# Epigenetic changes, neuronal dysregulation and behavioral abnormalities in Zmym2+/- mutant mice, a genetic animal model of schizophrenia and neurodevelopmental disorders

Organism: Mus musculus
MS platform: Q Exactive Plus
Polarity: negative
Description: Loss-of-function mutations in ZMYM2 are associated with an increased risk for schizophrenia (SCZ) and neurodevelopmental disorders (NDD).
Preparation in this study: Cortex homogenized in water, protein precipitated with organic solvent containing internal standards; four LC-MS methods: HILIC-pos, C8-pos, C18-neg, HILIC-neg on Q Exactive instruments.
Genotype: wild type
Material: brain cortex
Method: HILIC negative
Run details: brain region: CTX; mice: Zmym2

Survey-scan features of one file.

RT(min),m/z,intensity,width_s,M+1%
0.37,76.970,5.7e6,2,-
0.37,108.996,4.1e6,10,-
0.37,123.992,1.8e6,2,-
0.37,94.981,1.6e6,15,-
0.38,90.986,2.7e6,7,1
0.40,76.970,5.5e6,2,-
0.40,123.992,2.1e6,2,-
0.43,76.970,5.0e6,4,-
0.43,124.999,2.2e6,6,-
0.44,168.963,4.5e6,42,-
0.44,146.966,1.9e6,3,-
0.45,154.948,7.7e6,7,-
0.46,200.990,1.7e6,42,2
0.46,124.999,2.1e6,2,5
0.46,123.992,2.0e6,4,5
0.47,76.970,3.9e6,2,-
0.49,154.948,8.1e6,4,-
0.49,90.986,1.8e6,2,-
0.49,146.966,1.7e6,4,-
0.50,123.992,2.1e6,2,-
0.53,124.999,2.1e6,4,-
0.56,146.966,1.7e6,3,-
0.57,139.015,9.4e6,38,-
0.57,124.999,2.2e6,2,-
0.57,123.992,2.1e6,5,-
0.59,124.999,2.2e6,3,-
0.60,90.986,1.8e6,2,-
0.61,123.992,1.9e6,1,-
0.62,76.970,3.0e6,1,-
0.62,146.966,1.7e6,4,-
0.66,123.992,2.0e6,5,-
0.68,76.970,2.7e6,1,-
0.71,76.970,3.4e6,3,-
0.71,146.966,1.6e6,3,-
0.72,124.999,2.1e6,5,5
0.76,76.970,2.7e6,1,-
0.77,124.999,2.2e6,8,-
0.79,172.958,6.3e6,42,-
0.79,186.974,5.7e6,42,-
0.79,123.992,2.1e6,7,-
0.83,76.970,3.1e6,2,-
0.83,108.996,2.2e6,7,-
0.83,154.948,8.6e6,31,0
0.83,146.966,1.5e6,6,-
0.85,108.996,2.0e6,3,-
0.87,76.970,2.9e6,2,-
0.87,123.992,2.0e6,4,-
0.93,108.996,1.9e6,3,-
0.93,123.992,2.0e6,4,-
0.95,108.996,1.7e6,2,-
0.97,123.992,2.0e6,2,-
0.98,124.999,2.1e6,9,-
0.99,76.970,2.7e6,7,-
0.99,108.996,2.0e6,3,-
1.00,123.992,1.9e6,9,-
1.02,76.970,2.3e6,1,-
1.02,108.996,1.6e6,3,-
1.07,622.544,2.2e6,8,44
1.07,76.970,2.1e6,4,-
1.07,285.223,1.8e6,3,20
1.07,624.560,2.1e6,8,41
1.08,207.070,6.2e6,54,-
1.11,76.970,1.6e6,9,-
1.12,124.999,2.1e6,2,-
1.14,175.043,2.0e7,57,6
1.17,145.014,2.3e6,2,-
1.19,172.958,3.2e6,5,-
1.19,123.992,2.1e6,5,5
1.23,123.992,1.9e6,3,-
1.26,172.958,3.6e6,10,-
1.27,123.992,1.9e6,1,-
1.29,123.992,1.9e6,2,-
1.29,124.999,2.0e6,6,6
1.31,123.992,1.9e6,1,-
1.32,145.014,4.5e6,12,-
1.32,124.999,2.0e6,3,-
1.32,129.020,1.9e6,5,-
1.33,111.020,2.2e6,2,-
1.34,154.948,4.1e6,11,-
1.34,123.992,1.8e6,2,-
1.37,129.061,3.0e7,10,5
1.38,123.992,1.9e6,3,-
1.42,129.020,2.2e6,1,-
1.42,123.992,1.8e6,2,-
1.43,172.958,3.3e6,8,-
1.43,124.999,2.0e6,3,-
1.44,111.020,1.5e7,3,-
1.46,129.019,1.6e6,1,-
1.46,111.020,2.1e7,1,-
1.46,124.999,2.1e6,2,-
1.48,111.020,2.6e7,1,-
1.50,112.052,1.7e6,4,-
1.52,112.052,1.6e6,4,-
1.54,123.992,2.0e6,7,-
1.55,111.020,5.2e7,6,5
1.57,124.999,2.1e6,3,-
1.60,154.948,3.1e6,6,-
1.61,151.061,1.8e6,4,-
1.62,89.024,1.7e6,8,-
1.64,123.992,1.8e6,4,-
1.64,89.024,1.7e6,2,-
1.64,110.025,3.2e6,2,-
1.64,151.061,2.9e6,2,-
1.65,124.999,2.0e6,6,-
1.66,154.948,3.7e6,5,-
1.66,163.061,1.9e6,12,7
1.67,110.025,4.4e6,2,-
1.69,123.992,2.0e6,2,-
1.71,151.061,4.2e6,4,-
1.71,154.948,3.5e6,3,-
1.71,152.035,2.5e6,4,-
1.71,222.099,1.8e6,20,10
1.73,151.061,4.9e6,2,-
1.73,124.999,2.0e6,3,-
1.74,123.992,1.9e6,2,-
1.74,152.035,4.4e6,2,-
1.75,111.020,6.4e6,2,-
1.75,151.061,4.9e6,4,-
1.78,111.020,8.0e6,6,-
1.78,152.035,5.6e6,8,-
1.78,279.039,4.0e6,11,-
1.78,153.031,3.5e6,11,-
1.78,123.992,2.0e6,3,-
1.79,243.062,1.1e8,11,-
1.80,140.035,3.4e6,7,-
1.80,306.058,1.8e6,13,-
1.80,200.057,2.1e7,11,8
1.80,110.025,1.6e7,9,5
1.80,123.992,2.0e6,4,-
1.81,244.066,1.0e7,11,12
1.81,124.999,2.1e6,2,-
1.82,151.061,4.8e6,2,-
1.86,123.992,2.0e6,1,-
1.87,151.061,4.6e6,2,-
1.87,124.999,2.2e6,3,-
1.88,110.025,9.5e6,2,-
1.88,111.020,4.9e6,2,-
1.88,151.061,4.4e6,3,-
1.88,554.348,2.8e6,40,-
1.88,123.992,2.0e6,3,-
1.91,76.970,1.6e6,1,-
1.93,172.958,3.5e6,5,-
1.94,76.970,1.6e6,3,-
1.95,123.992,2.1e6,3,-
1.95,124.999,2.2e6,6,-
1.98,123.992,2.0e6,2,-
2.02,123.992,2.2e6,2,-
2.02,124.999,2.1e6,2,-
2.07,181.072,1.8e7,14,7
2.07,123.992,2.2e6,4,-
2.07,76.970,1.6e6,2,-
2.09,89.024,1.6e6,12,-
2.11,101.024,1.9e6,17,5
2.11,76.970,1.7e6,2,-
2.11,154.948,6.3e6,18,-
2.15,124.999,2.4e6,6,-
2.17,134.047,1.7e6,2,-
2.17,89.024,1.9e6,4,-
2.20,139.015,1.0e7,76,-
2.21,242.079,3.6e6,9,-
2.21,124.999,2.5e6,3,-
2.24,124.999,2.5e6,3,-
2.24,89.024,2.0e6,6,-
2.25,123.992,2.4e6,5,-
2.27,134.047,1.3e7,7,5
2.31,123.992,2.4e6,3,-
2.36,124.999,2.6e6,6,-
2.37,139.015,1.1e7,33,-
2.37,123.992,2.5e6,4,-
2.37,243.063,2.0e6,8,10
2.42,123.992,2.4e6,4,-
2.43,76.970,1.6e6,2,-
2.50,130.087,2.1e6,2,-
2.54,154.948,9.6e6,23,-
2.54,124.999,2.4e6,13,-
2.54,123.992,2.2e6,7,-
2.57,172.958,9.0e6,38,0
2.57,186.974,4.8e6,47,-
2.58,154.948,1.0e7,8,-
2.64,130.062,1.8e6,2,-
2.66,125.025,1.6e6,2,-
2.67,87.009,5.7e6,2,-
2.68,125.025,2.3e6,1,-
2.69,130.087,8.6e7,6,7
2.69,99.009,1.8e6,1,9
2.70,88.040,1.5e7,3,-
2.70,123.992,2.1e6,2,-
2.70,125.025,3.2e6,2,-
2.70,181.060,2.6e6,7,8
2.70,179.048,1.6e6,5,-
2.70,146.082,1.6e6,5,-
2.71,124.999,2.1e6,3,-
2.71,99.009,2.0e6,3,8
2.72,239.078,1.2e7,11,-
2.73,88.040,3.0e7,2,-
2.73,141.020,2.4e6,10,8
2.73,159.030,2.0e6,10,-
2.74,179.056,2.3e8,11,6
2.74,161.046,2.7e7,10,6
2.74,87.009,8.3e6,4,4
2.74,117.019,3.4e6,9,-
2.74,124.999,2.0e6,1,-
2.75,283.114,7.7e6,19,-
2.75,367.106,1.9e6,8,17
2.76,124.999,2.0e6,1,-
2.77,88.040,4.6e7,1,-
2.78,130.062,2.6e7,11,-
2.78,88.040,5.9e7,1,-
2.80,88.040,6.4e7,1,-
2.80,112.052,2.7e6,3,-
2.80,125.024,2.3e6,1,-
2.81,524.278,1.3e7,4,33
2.81,480.310,3.3e6,4,25
2.82,500.279,5.4e6,5,28
2.83,112.052,3.3e6,2,-
2.83,478.294,3.1e6,5,24
2.83,88.040,7.2e7,2,3
2.85,452.279,2.2e6,5,-
2.85,124.999,2.3e6,5,-
2.85,123.992,2.2e6,4,-
2.85,265.148,2.2e6,3,12
2.86,116.072,7.4e6,2,-
2.87,88.040,8.1e7,2,3
2.88,88.040,7.2e7,1,-
2.88,139.015,1.1e7,6,-
2.88,112.052,4.2e6,5,5
2.88,124.999,2.6e6,2,-
2.89,88.040,7.4e7,2,-
2.91,124.999,2.7e6,2,-
2.91,123.991,2.6e6,5,-
2.91,89.044,1.7e6,2,-
2.92,88.040,4.6e7,2,-
2.93,124.999,2.9e6,1,-
2.94,116.072,3.0e7,5,5
2.99,88.040,1.0e7,4,-
2.99,112.052,1.7e6,2,-
2.99,186.974,3.4e6,11,-
2.99,123.992,2.8e6,2,-
3.00,175.043,1.3e7,22,-
3.00,124.999,3.1e6,4,5
3.02,124.999,3.0e6,3,-
3.03,123.992,3.4e6,2,-
3.03,154.948,8.8e6,11,-
3.03,168.963,2.0e6,12,-
3.04,182.021,2.4e7,26,6
3.04,155.010,1.8e6,20,6
3.05,139.015,1.6e7,13,5
3.06,124.999,2.4e6,2,-
3.08,282.085,6.6e6,6,11
3.08,337.312,1.6e6,4,26
3.09,483.117,3.3e6,9,18
3.10,114.056,7.0e6,2,-
3.11,327.233,1.6e8,3,25
3.11,331.265,2.0e7,4,23
3.11,309.280,1.3e7,4,22
3.11,283.244,5.7e6,4,25
3.11,329.249,5.0e6,4,24
3.11,128.035,2.0e6,5,-
3.12,135.031,1.7e7,2,-
3.13,303.233,5.1e8,4,22
3.13,114.056,8.7e6,3,-
3.13,307.265,4.0e6,4,23
3.13,423.096,2.2e6,6,-
3.13,385.237,1.9e6,4,32
3.13,302.721,1.8e6,4,-
3.13,92.025,1.8e6,2,-
3.14,259.243,2.1e6,3,24
3.15,305.249,1.5e7,4,23
3.15,283.264,1.4e8,3,20
3.15,301.218,2.6e6,3,24
3.15,363.252,1.6e6,4,18
3.15,281.249,3.1e8,4,19
3.15,114.056,9.5e6,4,7
3.15,242.080,1.8e6,7,-
3.16,92.025,5.2e6,2,-
3.16,123.991,1.8e6,4,-
3.18,279.233,3.2e7,4,19
3.18,148.044,5.3e6,5,8
3.18,269.249,2.0e6,4,-
3.19,135.026,1.5e6,2,-
3.19,92.025,9.5e6,2,-
3.19,123.991,2.1e6,2,-
3.20,255.233,2.0e8,4,18
3.20,253.218,1.8e7,4,18
3.20,136.028,2.9e6,5,-
3.21,135.031,2.1e8,6,5
3.22,293.052,4.3e6,6,-
3.22,210.008,2.4e6,3,6
3.22,123.991,2.2e6,1,-
3.22,147.045,4.6e6,4,-
3.23,164.072,2.8e7,5,9
3.24,248.974,1.1e7,30,-
3.24,123.991,2.3e6,2,6
3.24,124.999,2.6e6,3,-
3.26,227.202,3.4e6,4,16
3.26,123.991,2.5e6,2,-
3.26,124.999,2.8e6,3,-
3.30,139.015,1.1e7,22,-
3.30,88.040,5.1e6,2,-
3.30,154.948,9.5e6,16,-
3.30,172.958,8.9e6,18,-
3.30,186.974,3.3e6,17,-
3.30,124.999,2.8e6,1,-
3.31,168.963,1.7e6,16,-
3.36,88.040,2.3e7,3,-
3.36,469.101,1.6e6,6,-
3.38,271.062,3.8e6,6,-
3.38,557.138,1.6e6,7,-
3.39,267.074,1.0e8,6,11
3.39,88.040,2.2e7,3,4
3.40,88.040,1.7e7,2,-
3.43,124.999,2.3e6,4,-
3.45,166.018,5.2e6,4,-
3.46,203.083,4.7e6,4,12
3.46,123.992,1.9e6,6,-
3.50,124.999,2.1e6,5,-
3.51,146.966,2.1e6,3,-
3.53,103.004,2.6e6,6,4
3.54,124.008,2.4e6,1,-
3.54,75.009,1.8e6,5,2
3.55,117.056,4.3e6,4,5
3.57,178.018,3.9e6,4,5
3.57,124.999,1.9e6,5,-
3.58,126.003,1.7e6,1,-
3.59,139.985,1.8e6,3,-
3.61,79.957,4.5e6,2,-
3.61,118.051,2.7e6,2,-
3.61,145.062,2.6e6,2,-
3.62,126.003,7.2e6,2,-
3.62,124.991,1.9e7,4,2
3.62,145.062,5.7e6,1,-
3.62,118.051,4.4e6,1,-
3.63,79.957,9.8e6,2,-
3.63,127.051,1.8e6,2,-
3.65,124.007,3.7e8,2,-
3.65,118.051,6.1e6,3,5
3.65,74.025,2.5e6,6,3
3.66,128.035,2.3e6,2,-
3.67,124.007,4.5e8,3,2
3.68,249.022,7.0e6,4,4
3.68,125.007,3.2e6,5,-
3.68,79.957,2.0e7,3,-
3.68,71.014,3.7e6,2,-
3.69,145.062,6.0e7,2,-
3.69,128.035,6.3e6,2,-
3.70,79.957,1.9e7,1,-
3.70,124.003,3.1e6,2,-
3.70,124.004,3.1e6,2,-
3.70,71.014,3.9e6,3,3
3.71,126.012,2.7e6,4,7
3.72,89.024,1.1e7,1,-
3.72,109.041,3.6e6,3,-
3.72,145.062,9.9e7,2,5
3.72,127.051,2.4e7,3,6
3.72,125.007,1.9e6,1,-
3.72,125.036,1.6e6,3,-
3.73,89.024,2.9e7,2,-
3.73,128.035,1.1e7,4,-
3.73,109.041,4.3e6,2,5
3.73,101.072,2.2e6,6,6
3.75,180.067,7.7e6,4,10
3.76,89.024,6.5e7,2,-
3.77,271.004,2.9e6,13,-
3.79,232.925,6.3e6,2,-
3.79,208.935,2.5e6,9,-
3.80,322.115,6.7e6,2,13
3.81,89.024,2.4e8,1,-
3.81,128.035,6.2e6,1,-
3.82,74.025,1.6e6,2,-
3.83,221.013,2.3e7,4,5
3.83,186.046,5.4e6,4,8
3.83,298.990,3.2e6,4,8
3.83,92.928,1.9e6,4,-
3.83,89.024,2.8e8,3,4
3.84,102.056,1.3e7,7,5
3.84,87.009,2.5e6,5,-
3.84,129.039,1.6e6,1,-
3.84,187.042,2.2e7,4,-
3.84,335.080,3.1e6,5,13
3.86,127.051,1.6e6,2,-
3.86,88.040,3.1e6,2,-
3.87,74.025,2.8e6,3,-
3.87,468.327,5.1e7,4,28
3.87,467.321,2.2e6,4,-
3.87,185.022,1.7e6,4,-
3.87,92.928,1.7e6,4,-
3.88,128.035,8.6e7,2,-
3.88,218.104,4.9e7,4,-
3.88,189.041,3.3e6,4,8
3.88,131.046,2.0e6,1,-
3.89,89.024,6.4e7,1,-
3.89,74.025,3.5e6,3,-
3.89,219.107,4.9e6,4,-
3.89,88.040,4.7e6,3,3
3.89,146.082,2.8e6,4,-
3.90,124.007,3.7e6,2,-
3.90,113.036,1.8e6,6,5
3.90,131.046,3.1e6,2,4
3.91,128.035,1.1e8,2,6
3.92,232.925,6.4e6,2,-
